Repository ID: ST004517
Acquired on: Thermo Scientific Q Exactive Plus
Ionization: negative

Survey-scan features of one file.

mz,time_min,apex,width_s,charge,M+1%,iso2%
211.025,5.66,1.7e5,4,1,12,-
401.205,5.66,1.0e5,10,1,20,-
233.007,5.67,2.1e5,4,1,10,-
327.052,5.67,2.1e5,2,1,12,-
96.960,5.67,1.7e5,6,-,-,-
243.124,5.67,1.3e5,6,1,12,-
249.997,5.67,1.1e5,3,-,-,-
469.082,5.67,1.2e5,12,1,27,-
711.215,5.67,1.0e5,3,1,37,-
245.013,5.68,1.5e5,4,1,8,-
286.178,5.69,1.2e6,3,1,14,-
391.138,5.69,1.9e5,3,1,18,-
349.174,5.69,1.6e5,4,-,-,-
300.194,5.70,4.3e5,5,1,14,-
353.146,5.70,2.2e5,3,1,16,10
433.209,5.71,1.8e5,3,1,26,-
306.168,5.71,1.6e5,3,1,12,-
259.130,5.71,1.3e5,4,1,13,-
211.062,5.72,7.6e5,4,1,10,-
569.116,5.73,1.8e5,3,1,24,-
242.031,5.73,1.3e5,4,1,10,-
135.045,5.73,1.2e5,4,-,-,-
457.231,5.73,1.1e5,10,1,17,-
289.166,5.73,2.4e5,4,1,14,-
301.076,5.73,2.2e5,4,1,15,-
167.035,5.74,1.1e5,4,-,-,-
224.057,5.75,2.9e5,4,1,13,-
344.136,5.76,3.3e5,3,1,17,3
259.120,5.77,1.0e5,6,1,14,-
369.029,5.77,9.8e5,3,1,15,4
242.014,5.77,4.1e5,3,1,9,4
241.120,5.79,2.4e5,4,1,11,-
229.120,5.80,2.1e5,3,1,11,-
344.184,5.81,8.6e5,3,1,15,2
271.083,5.81,1.1e5,3,-,-,-
613.285,5.82,2.1e5,3,1,29,-
385.079,5.82,1.7e5,3,1,20,-
264.092,5.82,1.3e5,3,1,10,-
593.153,5.82,1.1e5,3,1,30,-
363.121,5.83,3.9e5,3,1,18,-
358.199,5.83,1.7e5,3,1,14,-
327.073,5.83,1.6e5,4,1,15,9
332.126,5.83,1.3e5,3,1,19,-
435.131,5.84,3.2e5,3,1,22,-
153.020,5.85,4.9e5,11,-,-,-
383.045,5.85,2.3e5,14,1,16,-
227.130,5.86,2.1e5,4,1,10,-
328.225,5.86,1.2e5,4,1,18,-
350.162,5.87,6.7e5,4,1,20,-
413.158,5.87,4.9e5,5,1,19,5
218.046,5.87,2.1e5,3,1,13,-
153.020,5.89,7.8e5,3,1,7,-
172.098,5.89,6.9e5,5,1,9,-
326.209,5.89,5.6e5,4,1,16,-
307.086,5.89,4.9e5,5,1,12,5
327.109,5.89,4.2e5,4,1,16,-
297.135,5.89,2.4e5,9,1,17,-
273.008,5.89,2.3e5,4,1,11,-
357.215,5.89,1.0e5,7,1,17,-
263.024,5.91,1.2e5,3,-,-,-
376.153,5.92,1.4e5,5,1,18,-
375.132,5.92,1.1e5,3,-,-,-
421.138,5.92,4.6e5,3,1,18,3
157.051,5.92,1.9e5,4,1,9,-
438.128,5.92,1.6e5,3,1,21,-
516.269,5.92,1.4e5,3,1,20,-
204.070,5.93,1.4e5,4,1,8,-
397.172,5.95,2.1e5,6,1,20,-
289.072,5.95,1.1e5,3,1,16,-
209.046,5.96,4.1e5,4,1,9,-
323.126,5.98,1.2e6,3,1,17,2
431.193,5.98,8.0e5,3,1,22,4
448.183,5.98,3.4e5,3,1,23,-
197.046,5.98,2.8e5,4,1,7,-
369.131,5.98,1.1e5,3,1,15,-
446.189,5.98,1.0e5,3,-,-,-
348.168,6.00,3.8e5,3,1,16,18
331.177,6.00,1.2e5,3,1,19,-
327.136,6.00,1.1e5,3,1,19,-
459.211,6.00,1.1e5,3,1,19,-
363.112,6.01,1.2e5,3,-,-,-
175.098,6.01,5.5e5,4,1,9,-
267.088,6.01,2.7e5,3,1,13,-
306.168,6.01,1.9e5,3,1,16,-
311.160,6.01,1.2e5,3,-,-,-
361.151,6.03,3.5e5,3,1,15,-
328.225,6.03,3.0e5,3,1,16,-
565.251,6.03,1.7e5,3,1,29,-
172.098,6.04,6.9e5,3,1,9,-
447.193,6.05,1.4e5,3,1,20,-
302.152,6.07,4.0e5,3,1,18,-
246.099,6.07,3.5e5,3,1,10,-
291.088,6.07,3.5e5,3,1,17,-
241.109,6.08,2.3e5,3,1,13,-
246.992,6.09,2.1e5,4,1,11,-
563.235,6.09,1.5e5,3,1,28,-
580.226,6.09,1.3e5,3,1,29,-
397.172,6.10,2.2e5,3,1,18,-
695.290,6.10,1.7e5,3,1,40,-
486.258,6.10,1.5e5,4,1,24,-
112.986,6.11,7.7e5,26,-,-,-
241.120,6.11,6.4e5,3,1,11,-
304.115,6.11,1.4e5,3,-,-,-
413.219,6.12,5.2e5,3,1,21,27
121.030,6.12,4.9e5,9,1,7,-
349.127,6.12,1.5e5,3,1,15,11
201.077,6.15,1.9e5,4,-,-,-
250.073,6.15,1.7e5,4,1,12,-
157.087,6.15,1.6e5,4,-,-,-
469.082,6.15,5.5e5,4,1,23,-
443.168,6.15,2.6e5,5,1,20,-
380.172,6.15,2.0e5,6,1,21,-
293.151,6.15,1.1e5,2,-,-,-
358.115,6.15,1.1e5,4,1,19,-
203.093,6.16,2.3e5,4,1,9,-
160.041,6.16,1.3e5,4,-,-,-
383.045,6.18,7.4e5,3,1,16,4
465.144,6.18,1.8e5,3,1,20,-
473.225,6.18,1.7e5,3,1,22,-
429.236,6.18,1.3e5,8,1,20,-
519.266,6.18,1.1e5,9,1,25,-
378.168,6.18,1.1e5,4,1,17,-
158.082,6.19,1.7e5,6,1,7,-
277.156,6.20,9.0e5,4,1,17,-
220.098,6.20,1.7e5,3,1,13,-
246.099,6.20,1.4e5,4,-,-,-
401.241,6.20,1.1e5,3,1,19,-
456.097,6.20,1.1e5,5,1,21,-
300.136,6.21,6.7e5,10,1,20,2
458.003,6.21,6.3e5,3,1,12,90
441.013,6.21,2.5e5,4,1,16,102
427.257,6.21,2.4e5,3,1,21,-
461.997,6.21,1.6e5,4,1,16,-
85.066,6.22,8.9e5,3,-,-,-
299.150,6.22,2.1e5,3,1,19,-
273.089,6.22,1.8e5,4,-,-,-
362.146,6.22,1.5e5,3,1,15,-
440.252,6.22,1.3e5,5,1,25,-
344.220,6.22,1.3e5,3,1,14,-
221.046,6.22,9.3e5,3,1,13,-
227.129,6.22,3.5e5,4,1,12,-
216.049,6.23,2.6e5,11,1,9,-
281.067,6.23,1.4e5,3,-,-,-
377.183,6.23,1.4e5,3,1,22,-
348.149,6.23,1.3e5,4,1,19,-
263.150,6.24,7.7e5,3,1,14,-
285.132,6.24,6.0e5,3,1,13,-
199.059,6.24,5.4e5,12,1,8,-
328.225,6.24,2.9e5,3,1,22,-
113.061,6.24,2.1e5,4,-,-,-
808.237,6.24,1.7e5,3,1,47,-
432.214,6.24,1.6e5,5,1,23,-
316.062,6.24,1.5e5,3,-,-,-
215.093,6.24,1.4e5,5,-,-,-
239.005,6.24,1.3e5,6,-,-,-
230.996,6.25,1.9e5,12,-,-,-
192.067,6.25,1.1e5,4,-,-,-
275.994,6.25,1.0e5,7,-,-,-
357.215,6.26,4.1e5,3,1,19,-
363.109,6.26,3.2e5,4,1,22,-
202.109,6.26,1.0e5,3,-,-,-
206.083,6.26,2.0e5,3,1,14,-
358.141,6.26,1.6e5,5,1,19,-
383.231,6.27,2.6e5,4,1,20,-
441.236,6.27,1.5e5,4,1,24,-
213.077,6.28,1.0e5,3,-,-,-
330.204,6.30,4.4e5,4,1,16,-
230.104,6.30,2.6e5,4,1,11,-
441.199,6.30,2.0e5,7,1,21,-
253.109,6.30,1.1e5,3,1,12,-
543.280,6.31,5.7e5,3,1,26,5
320.162,6.31,2.7e5,3,1,16,-
515.285,6.31,1.2e5,6,-,-,-
392.184,6.32,1.3e5,3,1,13,-
490.215,6.32,1.1e5,3,1,22,-
377.136,6.33,4.6e5,3,1,21,-
361.151,6.33,1.5e5,3,-,-,-
367.014,6.34,4.0e5,3,1,16,5
300.194,6.35,3.6e5,4,1,15,-
383.045,6.35,3.5e5,3,1,17,3
363.096,6.36,9.4e5,2,1,16,2
300.100,6.36,9.4e5,2,1,17,-
363.109,6.36,2.8e5,3,1,21,-
263.104,6.37,1.2e5,3,1,13,-
190.052,6.38,1.9e5,4,1,12,-
412.108,6.39,3.3e5,3,1,19,-
230.140,6.40,2.2e5,4,1,13,-
344.220,6.40,1.8e5,4,1,17,-
171.067,6.40,1.4e5,4,1,8,-
127.077,6.40,1.1e5,4,-,-,-
682.379,6.40,1.1e5,3,1,30,-
739.401,6.40,1.1e5,3,1,40,-
295.119,6.41,1.1e6,4,1,16,2
164.072,6.41,2.0e5,4,1,8,-
358.115,6.41,1.8e5,4,1,17,-
371.099,6.41,1.2e5,4,1,17,-
442.119,6.42,3.5e5,3,1,21,-
378.168,6.42,2.8e5,4,1,16,-
366.168,6.42,1.0e5,3,1,19,-
277.156,6.43,5.5e5,3,1,15,-
